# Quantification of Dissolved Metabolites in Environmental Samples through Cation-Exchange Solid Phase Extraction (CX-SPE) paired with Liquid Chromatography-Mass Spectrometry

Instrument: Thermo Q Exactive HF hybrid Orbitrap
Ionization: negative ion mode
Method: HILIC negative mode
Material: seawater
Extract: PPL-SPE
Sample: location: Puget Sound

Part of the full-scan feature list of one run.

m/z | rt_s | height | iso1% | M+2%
78.973 | 509 | 5.5e4 | - | -
351.145 | 509 | 4.4e4 | - | -
181.050 | 509 | 4.4e4 | - | -
136.936 | 510 | 5.0e4 | - | -
115.075 | 511 | 1.3e5 | - | -
136.990 | 511 | 7.1e4 | - | -
156.066 | 511 | 4.7e4 | - | -
122.035 | 514 | 1.4e5 | - | -
61.998 | 514 | 7.6e4 | - | -
134.972 | 514 | 6.5e4 | - | -
148.062 | 514 | 4.5e4 | - | -
200.057 | 514 | 4.4e4 | - | -
142.040 | 514 | 4.1e4 | - | -
61.115 | 515 | 1.6e5 | - | -
310.902 | 515 | 6.7e4 | - | -
162.959 | 515 | 6.0e4 | - | -
146.965 | 515 | 5.8e4 | - | -
228.070 | 515 | 4.7e4 | - | -
229.063 | 515 | 4.1e4 | - | -
158.046 | 515 | 4.0e4 | - | -
173.957 | 518 | 2.8e5 | - | -
227.092 | 518 | 1.4e5 | - | -
346.806 | 518 | 4.5e4 | - | -
100.984 | 519 | 3.4e5 | - | -
214.081 | 519 | 2.2e5 | - | -
155.946 | 519 | 1.5e5 | - | -
235.953 | 519 | 1.2e5 | - | -
61.005 | 519 | 4.1e4 | - | -
61.010 | 519 | 4.0e4 | - | -
116.034 | 519 | 4.0e4 | - | -
337.906 | 520 | 1.3e5 | - | -
156.943 | 520 | 9.6e4 | - | -
188.939 | 520 | 5.8e4 | - | -
315.109 | 520 | 4.8e4 | - | -
194.905 | 521 | 9.2e4 | - | -
122.035 | 522 | 2.1e5 | - | -
174.954 | 522 | 1.9e5 | - | -
90.009 | 522 | 1.6e5 | - | -
153.039 | 522 | 7.4e4 | - | -
292.892 | 522 | 6.7e4 | - | -
169.053 | 522 | 5.8e4 | - | -
421.169 | 522 | 5.0e4 | - | -
84.044 | 522 | 4.0e4 | - | -
61.017 | 523 | 2.9e5 | - | -
78.966 | 523 | 2.6e5 | - | -
212.236 | 523 | 4.7e4 | - | -
211.912 | 523 | 4.7e4 | - | -
61.027 | 524 | 8.8e4 | - | -
80.011 | 525 | 1.9e5 | - | -
105.018 | 525 | 8.5e4 | - | -
94.963 | 525 | 5.0e4 | - | -
61.115 | 526 | 1.2e5 | - | -
346.872 | 527 | 9.1e4 | - | -
348.870 | 527 | 7.7e4 | - | -
94.004 | 527 | 4.8e4 | - | -
221.082 | 527 | 4.4e4 | - | -
167.053 | 528 | 1.1e5 | - | -
61.115 | 528 | 1.0e5 | - | -
268.902 | 528 | 1.0e5 | - | -
364.890 | 528 | 9.2e4 | - | -
158.071 | 528 | 5.4e4 | - | -
366.887 | 528 | 5.2e4 | - | -
180.066 | 528 | 5.0e4 | - | -
237.089 | 528 | 4.8e4 | - | -
125.899 | 528 | 4.5e4 | - | -
243.100 | 528 | 4.2e4 | - | -
287.912 | 529 | 1.3e5 | - | -
234.921 | 530 | 6.3e4 | - | -
212.018 | 530 | 5.0e4 | - | -
226.010 | 531 | 9.3e4 | - | -
289.909 | 531 | 5.6e4 | - | -
127.075 | 533 | 2.3e5 | - | -
122.035 | 533 | 1.8e5 | - | -
166.022 | 533 | 5.0e4 | - | -
61.115 | 534 | 1.4e5 | - | -
76.987 | 535 | 4.9e4 | - | -
224.013 | 536 | 2.7e5 | - | -
369.156 | 536 | 5.2e4 | - | -
313.130 | 536 | 4.9e4 | - | -
409.151 | 536 | 4.8e4 | - | -
171.831 | 537 | 2.2e5 | - | -
259.936 | 537 | 1.3e5 | - | -
211.912 | 537 | 4.7e4 | - | -
61.017 | 538 | 1.1e5 | - | -
61.004 | 538 | 4.2e4 | - | -
297.153 | 538 | 4.0e4 | - | -
173.828 | 539 | 6.6e4 | - | -
245.115 | 539 | 5.6e4 | - | -
178.054 | 539 | 4.7e4 | - | -
217.108 | 540 | 1.4e5 | - | -
269.103 | 540 | 1.2e5 | - | -
323.114 | 540 | 7.3e4 | - | -
337.130 | 540 | 5.8e4 | - | -
471.943 | 540 | 5.7e4 | - | -
170.833 | 540 | 5.6e4 | - | -
385.114 | 540 | 4.9e4 | - | -
97.977 | 540 | 4.3e4 | - | -
134.894 | 541 | 3.2e5 | - | -
327.109 | 541 | 1.2e5 | - | -
299.114 | 541 | 9.1e4 | - | -
93.044 | 541 | 8.6e4 | - | -
259.130 | 541 | 8.4e4 | - | -
337.093 | 541 | 8.0e4 | - | -
239.093 | 541 | 6.4e4 | - | -
283.119 | 541 | 6.4e4 | - | -
295.119 | 541 | 5.0e4 | - | -
395.099 | 541 | 4.6e4 | - | -
326.125 | 541 | 4.4e4 | - | -
317.088 | 541 | 4.2e4 | - | -
273.062 | 541 | 4.0e4 | - | -
341.088 | 542 | 9.8e4 | - | -
371.135 | 542 | 5.3e4 | - | -
434.117 | 542 | 5.2e4 | - | -
357.083 | 542 | 4.6e4 | - | -
397.114 | 544 | 6.5e4 | - | -
343.140 | 544 | 4.4e4 | - | -
257.103 | 545 | 1.2e5 | - | -
367.104 | 545 | 1.0e5 | - | -
325.130 | 545 | 8.3e4 | - | -
367.140 | 545 | 8.2e4 | - | -
353.088 | 545 | 7.5e4 | - | -
383.099 | 545 | 7.2e4 | - | -
436.114 | 545 | 5.7e4 | - | -
281.067 | 545 | 5.6e4 | - | -
163.985 | 545 | 5.5e4 | - | -
239.056 | 545 | 4.7e4 | - | -
327.145 | 545 | 4.2e4 | - | -
177.078 | 546 | 3.5e5 | - | -
160.062 | 546 | 3.4e5 | - | -
119.024 | 546 | 3.4e5 | - | -
146.071 | 546 | 3.4e5 | - | -
124.051 | 546 | 3.2e5 | - | -
201.077 | 546 | 3.1e5 | - | -
185.083 | 546 | 3.0e5 | - | -
149.046 | 546 | 3.0e5 | - | -
187.062 | 546 | 2.9e5 | - | -
160.051 | 546 | 2.7e5 | - | -
138.066 | 546 | 2.6e5 | - | -
108.056 | 546 | 2.6e5 | - | -
190.073 | 546 | 2.5e5 | - | -
204.089 | 546 | 2.4e5 | - | -
184.061 | 546 | 2.4e5 | - | -
162.078 | 546 | 2.3e5 | - | -
133.040 | 546 | 2.3e5 | - | -
161.046 | 546 | 2.2e5 | - | -
178.062 | 546 | 2.2e5 | - | -
174.078 | 546 | 2.2e5 | - | -
161.083 | 546 | 2.2e5 | - | -
183.067 | 546 | 2.2e5 | - | -
137.035 | 546 | 2.2e5 | - | -
210.078 | 546 | 2.1e5 | - | -
193.073 | 546 | 2.0e5 | - | -
174.067 | 546 | 2.0e5 | - | -
255.100 | 546 | 2.0e5 | - | -
146.035 | 546 | 2.0e5 | - | -
228.089 | 546 | 1.9e5 | - | -
72.992 | 546 | 1.9e5 | - | -
137.046 | 546 | 1.9e5 | - | -
191.093 | 546 | 1.9e5 | - | -
165.077 | 546 | 1.9e5 | - | -
151.062 | 546 | 1.8e5 | - | -
203.093 | 546 | 1.8e5 | - | -
134.071 | 546 | 1.8e5 | - | -
230.105 | 546 | 1.8e5 | - | -
88.003 | 546 | 1.8e5 | - | -
188.093 | 546 | 1.8e5 | - | -
239.105 | 546 | 1.7e5 | - | -
191.057 | 546 | 1.7e5 | - | -
158.072 | 546 | 1.7e5 | - | -
237.089 | 546 | 1.7e5 | - | -
94.040 | 546 | 1.7e5 | - | -
136.862 | 546 | 1.7e5 | - | -
211.073 | 546 | 1.7e5 | - | -
140.046 | 546 | 1.6e5 | - | -
172.028 | 546 | 1.6e5 | - | -
116.024 | 546 | 1.6e5 | - | -
156.056 | 546 | 1.5e5 | - | -
188.057 | 546 | 1.5e5 | - | -
135.055 | 546 | 1.5e5 | - | -
169.051 | 546 | 1.5e5 | - | -
197.082 | 546 | 1.5e5 | - | -
205.073 | 546 | 1.5e5 | - | -
243.100 | 546 | 1.4e5 | - | -
104.024 | 546 | 1.4e5 | - | -
199.073 | 546 | 1.4e5 | - | -
176.057 | 546 | 1.4e5 | - | -
241.084 | 546 | 1.4e5 | - | -
200.057 | 546 | 1.3e5 | - | -
227.105 | 546 | 1.3e5 | - | -
139.050 | 546 | 1.3e5 | - | -
224.094 | 546 | 1.3e5 | - | -
226.109 | 546 | 1.2e5 | - | -
154.061 | 546 | 1.2e5 | - | -
148.062 | 546 | 1.2e5 | - | -
306.013 | 546 | 1.2e5 | - | -
110.024 | 546 | 1.2e5 | - | -
226.073 | 546 | 1.1e5 | - | -
199.061 | 546 | 1.1e5 | - | -
204.054 | 546 | 1.1e5 | - | -
162.030 | 546 | 1.1e5 | - | -
